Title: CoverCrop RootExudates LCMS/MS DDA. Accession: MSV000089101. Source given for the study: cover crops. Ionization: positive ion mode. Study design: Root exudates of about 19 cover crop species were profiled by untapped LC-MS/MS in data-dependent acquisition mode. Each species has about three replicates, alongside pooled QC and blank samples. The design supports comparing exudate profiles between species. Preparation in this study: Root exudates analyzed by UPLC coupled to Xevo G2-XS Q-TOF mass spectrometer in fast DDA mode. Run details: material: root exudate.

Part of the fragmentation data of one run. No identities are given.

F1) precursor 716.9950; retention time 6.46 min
134.091=100
136.075=42
249.133=53
275.183=65
287.096=38
307.175=39
375.051=42
392.694=73
397.172=67
415.142=44
420.152=50
449.103=42
479.298=55
525.305=41
531.052=38
556.338=39
568.781=39
585.347=45
605.542=89
616.877=56
616.949=45
619.285=39
638.205=39
661.452=67
675.266=39
682.382=47
699.409=59
704.323=86

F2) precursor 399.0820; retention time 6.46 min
112.970=3
114.090=5
149.025=12
149.034=3
150.023=3
151.118=3
154.066=5
175.124=4
189.047=7
189.054=17
193.052=28
229.122=3
233.081=5
254.215=3
254.232=4
256.137=3
297.043=33
298.048=6
302.164=2
325.079=2
341.069=100
342.060=4
342.075=16
358.120=2
359.223=7
380.903=3
381.323=3
385.244=5

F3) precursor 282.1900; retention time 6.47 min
67.054=7
83.027=7
100.039=100
101.041=30
101.046=12
129.050=10
130.084=8
135.077=8
135.118=8
165.074=9
181.097=8
182.111=12
182.123=25
183.122=34
184.111=14
185.105=19
185.114=8
196.123=11
201.132=7
214.125=8
219.062=11
228.202=8
236.966=8
244.219=10
253.193=8
264.169=14
264.183=17
268.201=31

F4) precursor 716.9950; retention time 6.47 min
133.093=2
199.113=3
210.113=3
297.053=3
325.247=4
329.132=3
337.110=3
378.225=2
391.249=4
394.120=4
419.090=3
420.078=3
439.120=2
467.691=5
479.283=3
484.076=3
517.516=4
532.790=2
535.253=3
554.889=3
572.143=4
599.359=2
613.163=2
633.403=4
643.485=3
653.481=2
681.984=2
716.998=100

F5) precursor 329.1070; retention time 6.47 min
99.958=75
109.986=64
114.097=66
139.034=51
142.943=42
145.109=59
167.072=37
189.135=44
190.998=47
199.001=41
202.126=39
207.241=37
213.126=41
220.056=42
225.089=42
225.106=100
226.162=37
232.215=63
247.026=42
247.174=39
265.119=73
266.125=59
269.100=42
271.146=49
282.135=53
287.243=41
294.223=47
311.254=58

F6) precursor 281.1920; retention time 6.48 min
72.049=4
82.029=2
82.035=2
83.085=9
100.039=100
111.003=2
182.119=65
264.185=2

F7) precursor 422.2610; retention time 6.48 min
112.113=100
113.120=8
121.031=6
130.050=5
137.098=6
148.119=4
149.024=11
167.117=3
182.123=5
184.135=3
184.141=6
189.049=3
204.149=3
207.068=17
207.077=5
212.128=7
222.194=5
242.130=6
262.007=5
265.176=7
267.176=3
325.266=4
333.206=3
340.174=3
347.186=3
387.283=3
404.282=7
422.261=7

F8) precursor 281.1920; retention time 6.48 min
72.043=3
82.026=4
83.085=9
83.089=5
95.087=3
97.000=3
99.052=2
99.060=6
100.040=100
101.043=6
134.108=3
181.116=4
182.119=67
183.120=5
200.108=2
202.054=2

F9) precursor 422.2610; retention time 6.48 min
96.049=5
112.112=100
112.121=17
113.113=9
114.096=4
149.024=14
150.029=6
184.139=5
185.136=5
191.112=6
207.070=11
208.165=4
212.146=8
237.114=8
265.172=5
279.142=5
312.196=5
341.148=6
348.216=5
349.224=5
366.250=4
366.836=5
390.175=6
397.316=11
404.197=4
404.285=10
405.279=5
422.263=5

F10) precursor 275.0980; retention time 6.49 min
77.040=18
91.052=20
91.058=42
95.094=14
105.031=60
105.037=100
106.044=12
107.053=11
111.078=13
111.086=33
128.063=20
131.084=12
137.057=14
143.085=17
145.027=13
155.084=30
168.101=11
171.075=12
182.082=12
183.119=20
183.130=33
200.155=13
201.124=12
202.075=12
203.084=12
211.115=16
229.126=12
258.097=11

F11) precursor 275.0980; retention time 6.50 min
81.071=20
91.055=100
105.030=72
105.038=84
105.070=32
111.080=55
111.091=38
117.075=15
123.078=14
129.069=23
129.076=21
131.088=20
137.063=22
141.075=24
143.085=55
154.078=32
155.087=60
168.093=15
171.082=25
183.118=41
201.128=38
203.086=20
211.113=55
229.120=21
229.160=23
230.102=19
258.091=25
258.222=23

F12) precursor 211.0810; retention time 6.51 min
91.052=19
91.063=13
105.078=19
109.087=17
115.056=86
129.074=33
141.065=26
141.074=56
142.074=15
153.071=76
154.074=12
155.086=38
165.077=12
167.079=11
167.090=32
168.088=14
168.094=44
169.099=13
176.076=13
178.077=75
181.065=100
182.070=33
183.077=20
183.114=12
193.101=47
195.081=33
196.088=37
197.093=13

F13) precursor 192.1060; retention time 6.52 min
65.041=3
68.985=4
91.055=100
92.058=3
110.010=3
119.050=88
120.052=8
121.027=11
149.026=12
151.050=7
151.057=5
178.075=4
178.085=5

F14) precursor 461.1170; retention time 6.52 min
112.110=2
149.022=7
189.046=2
189.056=6
197.043=7
197.117=2
207.064=14
207.075=9
228.139=2
237.079=2
237.109=3
265.110=100
266.109=10
266.121=3
283.058=2
287.152=6
345.193=3
379.184=3
428.331=2
439.741=5

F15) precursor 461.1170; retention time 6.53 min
113.102=3
115.102=2
149.022=2
189.056=6
207.065=23
208.075=5
229.057=2
251.092=2
265.108=100
266.109=10
287.148=8

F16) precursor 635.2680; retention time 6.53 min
181.089=2
207.053=2
229.164=2
297.060=2
329.137=100
329.150=33
330.141=16
346.238=3
374.170=2
403.274=2
412.132=2
419.197=2
426.198=2
430.118=2
446.998=3
464.993=2
473.371=2
553.297=2
558.207=3
559.429=2
584.302=2
601.295=3
612.334=2
617.383=6
618.489=3
619.288=3

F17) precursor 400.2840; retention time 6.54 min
83.091=50
97.103=57
114.089=31
123.054=33
138.036=34
149.023=51
150.031=34
164.088=44
170.059=33
173.957=60
197.075=100
198.095=30
201.097=33
233.070=31
272.955=34
276.923=86
279.178=64
280.199=34
282.311=37
306.161=36
356.095=34
359.249=60
360.066=34
361.213=36
382.212=34
382.279=39
384.161=61
400.279=46

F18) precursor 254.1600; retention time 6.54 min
91.056=15
134.068=18
138.058=12
159.053=18
160.042=15
166.086=21
172.111=15
184.116=29
195.105=18
196.112=42
197.116=32
199.130=32
204.979=18
210.125=76
210.139=25
211.138=13
211.149=24
213.068=15
224.141=41
224.157=12
225.153=67
226.140=14
236.149=100
236.163=17
238.160=16
239.164=36
239.179=38
240.174=14

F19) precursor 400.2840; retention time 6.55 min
79.061=27
92.060=29
116.116=50
119.033=32
123.041=28
135.049=61
144.021=28
149.030=41
183.087=39
196.992=29
200.205=36
234.076=26
239.096=100
259.186=34
272.234=25
282.173=27
285.090=41
302.137=24
302.294=44
303.295=26
318.108=27
320.666=45
337.220=39
354.259=26
355.110=34
360.205=46
361.224=31
383.284=25

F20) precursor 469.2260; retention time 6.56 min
112.108=31
112.114=100
114.091=30
114.098=47
143.055=23
161.107=33
189.103=36
208.060=29
209.172=22
228.163=28
254.039=26
254.214=23
265.069=24
268.725=27
272.101=29
277.234=29
295.680=28
298.161=23
308.898=22
332.177=35
334.097=22
339.216=22
352.236=23
364.159=27
383.084=46
385.701=25
401.282=23
422.360=43

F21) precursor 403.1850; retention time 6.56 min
81.069=23
96.045=22
145.057=32
183.066=32
185.089=21
199.030=20
205.182=23
212.176=23
243.142=22
246.189=19
254.924=19
271.068=51
277.110=19
280.112=23
280.252=36
321.163=41
330.111=24
330.202=24
330.216=24
331.233=39
343.140=31
345.178=25
362.204=43
363.186=47
371.139=19
376.156=20
379.306=36
403.184=100

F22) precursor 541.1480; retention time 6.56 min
89.056=22
133.089=16
161.065=17
167.108=16
176.153=15
207.059=23
207.070=100
223.155=13
237.076=19
255.155=22
265.104=27
269.102=22
277.072=44
295.116=29
307.211=23
335.108=31
335.226=17
392.292=15
421.104=19
421.317=19
450.211=14
470.863=14
483.115=20
483.143=17
484.378=19
498.859=21
510.858=22
524.339=45

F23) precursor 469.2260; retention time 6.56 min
114.091=100
132.110=38
135.047=29
196.174=52
209.161=33
232.983=21
239.122=25
245.095=21
245.191=30
266.222=23
272.176=25
280.961=39
281.180=23
282.115=27
283.239=30
296.133=20
306.977=23
339.040=22
340.195=30
370.190=24
371.246=39
387.135=30
388.163=37
394.158=23
397.311=61
398.297=30
412.108=24
452.278=46

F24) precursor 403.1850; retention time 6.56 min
100.119=40
155.125=58
159.119=30
173.099=100
173.108=31
176.152=32
204.176=30
207.065=40
211.071=33
225.188=33
233.030=33
233.127=33
259.147=32
260.163=44
272.969=36
277.071=49
279.117=40
281.163=37
282.181=33
283.147=30
304.021=41
355.161=32
357.190=36
361.301=33
367.170=33
368.261=37
385.206=39
386.330=44

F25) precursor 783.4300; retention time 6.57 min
133.086=1
220.103=1
222.125=2
233.109=1
304.076=1
360.023=1
409.082=1
499.199=1
506.562=1
536.617=1
558.507=1
570.297=1
580.312=1
618.364=1
628.256=1
633.322=2
636.447=2
649.467=1
655.106=1
672.967=1
696.476=1
701.935=1
702.930=1
708.020=1
761.895=2
767.482=1
769.388=2
783.435=100

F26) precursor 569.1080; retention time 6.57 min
119.001=43
127.020=16
133.098=16
149.025=22
154.060=15
207.063=68
229.043=51
229.052=100
229.061=75
229.074=18
230.056=20
274.142=15
290.234=26
297.129=19
317.242=16
347.257=15
349.158=29
371.314=29
373.167=25
402.059=15
403.107=53
441.239=43
453.122=78
469.838=17
479.129=23
515.286=18
528.261=16
551.120=22

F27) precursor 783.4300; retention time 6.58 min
277.170=2
303.195=1
391.204=1
418.204=1
435.284=1
454.144=3
464.191=1
473.139=1
517.359=2
534.798=1
559.358=1
622.361=1
623.749=1
640.782=1
657.740=1
664.385=1
666.357=1
701.040=1
701.154=1
707.948=1
709.352=1
713.038=1
714.837=1
723.891=1
725.131=1
737.187=1
762.536=1
783.438=100

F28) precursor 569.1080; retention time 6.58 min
171.004=14
173.087=25
207.062=30
207.070=17
229.045=92
229.053=100
230.052=22
240.128=11
244.160=10
317.107=12
346.057=18
350.911=12
395.064=16
427.276=17
441.310=11
443.061=12
446.943=16
451.775=13
453.128=50
472.191=29
487.776=12
521.242=10
523.286=32
530.767=12
540.795=14
543.775=13
551.108=18
561.312=13

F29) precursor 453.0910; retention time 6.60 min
149.016=5
149.024=15
149.031=6
179.111=4
207.067=59
208.065=4
208.078=10
229.040=7
229.053=48
230.050=8
234.130=3
251.132=3
262.935=3
265.109=100
268.997=4
281.143=5
283.069=4
305.101=14
305.113=9
305.125=6
319.970=6
321.194=8
357.046=4
367.132=4
435.287=3
435.318=4
436.200=4
445.784=6

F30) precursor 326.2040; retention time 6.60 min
77.040=18
83.083=15
95.084=14
97.067=18
107.089=29
111.044=44
111.080=12
112.050=29
135.121=16
145.103=41
146.116=21
147.127=11
153.123=15
153.130=21
155.091=12
163.113=100
165.095=15
173.096=12
180.134=13
181.122=45
181.132=17
191.112=19
209.116=26
209.124=32
239.106=14
251.080=36
266.152=22
285.104=32

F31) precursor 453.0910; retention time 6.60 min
99.048=4
114.100=4
140.083=7
149.019=14
149.028=11
173.082=6
189.054=9
189.063=7
207.066=35
207.075=16
208.080=14
220.173=12
227.158=8
229.039=5
229.050=28
230.059=4
230.277=3
245.231=3
255.188=4
265.110=100
301.026=4
305.101=37
325.093=5
327.257=5
385.183=3
413.150=3
423.111=4
444.315=5

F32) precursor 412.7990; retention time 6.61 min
109.112=10
114.089=51
114.096=45
115.104=5
117.142=6
121.035=5
139.014=7
149.024=100
150.025=6
172.107=9
189.051=12
195.198=6
207.059=19
207.067=21
209.173=12
216.081=7
226.218=7
226.233=6
229.142=5
264.770=6
266.210=6
280.206=7
289.124=6
297.054=6
372.199=6
373.168=8
373.190=6
397.318=10

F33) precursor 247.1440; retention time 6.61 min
109.108=21
119.085=14
119.096=11
124.085=100
145.078=12
145.103=14
146.008=20
146.090=12
147.010=11
147.089=21
150.085=11
153.022=17
155.028=13
155.035=11
156.080=23
160.110=11
162.129=12
165.112=13
170.112=14
171.107=24
183.090=18
189.158=27
191.171=12
202.074=17
204.083=11
210.989=12
232.120=23
233.125=25

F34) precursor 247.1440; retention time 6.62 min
83.062=15
88.034=22
107.060=15
123.983=16
124.082=61
124.090=100
125.094=26
129.064=27
131.081=15
131.089=21
132.083=18
135.082=16
143.951=16
144.093=19
145.062=15
146.069=21
147.122=17
148.071=17
148.083=53
149.090=16
153.024=16
160.117=21
162.986=24
189.136=20
193.105=33
218.101=42
232.117=17
233.118=33

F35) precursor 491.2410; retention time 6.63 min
111.052=26
114.090=100
116.056=35
152.101=24
152.154=42
162.106=33
187.103=24
191.110=29
205.051=26
228.120=24
235.167=33
283.125=29
288.977=86
322.245=24
325.235=31
346.182=35
351.223=29
355.259=30
364.173=29
407.140=27
409.189=24
414.270=38
418.109=44
430.135=31
432.297=33
433.221=38
433.272=27
473.162=42

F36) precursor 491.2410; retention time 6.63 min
101.039=55
120.075=26
175.984=32
183.166=90
191.092=66
229.049=40
232.179=26
237.074=26
243.052=29
243.194=31
263.107=60
267.067=29
277.179=53
321.948=35
322.228=100
330.322=77
363.179=44
396.026=39
403.029=32
409.793=26
411.201=26
420.803=26
424.196=27
434.332=34
438.213=77
452.207=34
468.296=34
469.812=29

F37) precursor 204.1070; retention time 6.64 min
55.053=4
77.037=7
77.041=12
79.055=29
80.062=2
83.087=10
104.049=4
105.036=100
106.040=19
122.058=39
123.067=9

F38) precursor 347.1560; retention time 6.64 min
109.065=6
201.088=4
213.091=5
213.129=5
214.097=4
221.125=7
223.112=5
227.107=100
228.116=8
231.104=8
237.108=7
241.130=6
243.099=16
244.102=4
244.112=4
245.132=7
253.128=8
255.175=14
265.157=18
266.161=10
283.169=50
283.181=24
293.155=21
308.064=9
311.166=35
312.171=15
329.164=11
329.180=19

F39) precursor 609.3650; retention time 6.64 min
126.097=22
149.022=30
186.074=17
235.119=25
247.138=25
259.143=28
281.201=21
311.186=18
313.118=55
338.859=23
385.150=22
389.133=20
419.116=19
451.068=37
456.785=21
472.862=100
500.909=27
507.235=18
510.081=17
517.862=18
523.132=31
529.129=21
543.201=26
545.309=19
559.272=21
563.778=18
569.161=20
592.188=19

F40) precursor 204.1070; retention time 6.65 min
55.055=5
77.039=36
79.055=47
80.056=3
83.085=5
104.050=3
105.035=100
106.039=10
122.062=49
134.078=3
135.030=2
164.056=2

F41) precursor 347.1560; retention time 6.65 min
167.120=10
185.096=8
199.111=9
212.091=7
219.107=11
223.116=8
227.106=100
228.118=8
241.122=19
243.101=44
244.111=9
247.069=7
248.174=7
253.126=16
255.094=11
255.177=31
265.159=24
269.153=7
283.161=15
283.173=55
283.186=15
284.169=10
284.183=16
293.154=59
294.163=12
311.167=93
312.167=8
329.175=47

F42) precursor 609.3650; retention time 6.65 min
112.111=69
180.137=100
289.128=36
301.079=32
303.039=37
303.169=70
304.183=51
460.938=44
488.922=37
493.691=46
494.259=39
497.533=41
525.395=41
531.176=37
546.099=36
552.364=46
567.973=32
582.322=52
591.336=35

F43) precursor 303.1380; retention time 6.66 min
55.058=25
81.069=61
99.007=24
116.062=39
123.116=36
133.104=38
137.058=32
145.096=34
149.122=29
153.088=39
170.025=30
201.126=41
201.150=50
220.212=62
221.063=25
221.085=71
221.165=100
244.117=25
244.181=33
248.153=25
265.188=29
267.204=25
284.135=30
284.236=26
285.171=35
286.191=42
286.252=72
286.269=39

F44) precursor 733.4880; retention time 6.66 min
99.045=79
99.083=17
117.058=43
133.086=18
133.092=21
161.085=28
187.139=15
234.158=21
275.183=28
279.178=21
293.165=18
305.203=42
411.230=25
454.131=17
463.702=15
479.322=18
509.374=18
510.421=15
518.398=15
529.725=19
629.380=16
629.403=73
653.348=15
687.302=16
704.329=23
715.412=16
717.415=100
717.476=32

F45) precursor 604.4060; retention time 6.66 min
101.063=30
115.076=20
117.087=54
117.094=100
158.122=18
176.137=17
220.129=26
233.181=30
351.779=54
362.313=18
363.118=21
392.953=33
401.149=19
412.907=18
458.714=18
491.122=22
498.851=30
506.259=29
514.405=28
519.297=20
521.047=20
546.749=27
547.375=23
569.376=24
572.781=18
573.333=19
576.181=19
596.820=26

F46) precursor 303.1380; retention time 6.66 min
69.000=16
72.945=26
95.019=15
107.082=27
129.078=22
141.002=20
149.013=16
161.055=15
165.133=17
175.885=20
190.083=16
197.118=45
221.090=36
221.100=37
221.170=100
222.097=26
226.170=22
228.141=25
228.174=28
232.111=20
237.154=32
244.101=22
245.160=22
249.169=18
270.165=18
274.172=18
275.147=24
286.254=28

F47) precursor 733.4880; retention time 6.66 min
99.043=74
99.052=91
117.057=52
177.112=100
203.095=16
225.080=31
249.144=18
259.100=20
261.131=17
265.111=29
269.226=16
317.199=20
391.180=17
417.202=21
451.278=16
453.261=16
540.421=20
557.509=19
573.734=19
590.927=19
596.735=21
604.418=22
628.909=25
639.548=22
681.251=17
697.265=31
699.403=18
711.156=24

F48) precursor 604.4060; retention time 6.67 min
89.061=100
99.085=32
109.105=32
116.080=30
117.091=94
118.093=30
133.095=42
175.137=61
177.114=53
184.135=30
212.201=47
224.886=29
227.193=29
228.164=60
265.104=29
266.114=38
267.136=42
297.189=77
329.159=32
395.280=35
407.948=38
440.147=33
441.354=39
447.277=32
489.262=30
519.121=35
564.647=39
595.973=84

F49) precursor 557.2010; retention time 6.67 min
103.064=8
110.101=8
213.074=21
213.091=7
273.228=7
281.100=65
282.097=20
299.111=63
301.156=9
367.134=100
368.146=7
385.140=37
385.157=46
425.027=10
431.316=7
447.225=7
453.169=36
454.187=11
471.185=41
471.197=21
472.186=10
474.975=8
475.306=10
480.214=9
498.069=7
499.223=7
515.884=8
517.284=10

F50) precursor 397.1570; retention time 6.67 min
105.069=63
150.129=39
166.122=64
173.114=45
183.073=73
190.065=43
196.177=49
210.093=37
215.029=70
227.186=100
251.149=49
259.154=48
261.101=36
279.204=40
283.083=36
284.093=48
289.343=45
295.285=37
296.035=42
297.167=90
301.082=52
338.176=61
352.153=94
352.272=45
356.135=39
379.193=96
379.298=46
380.220=57

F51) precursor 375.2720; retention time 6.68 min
126.976=3
157.083=4
157.113=5
165.143=4
175.108=3
183.079=6
191.156=4
193.130=23
202.100=3
211.147=53
221.088=4
247.177=3
252.072=4
270.247=4
275.214=19
293.169=4
293.224=100
294.223=4
294.237=6
299.212=4
308.132=4
316.165=4
319.185=5
330.282=4
345.216=5
357.204=21
358.219=4
360.183=3
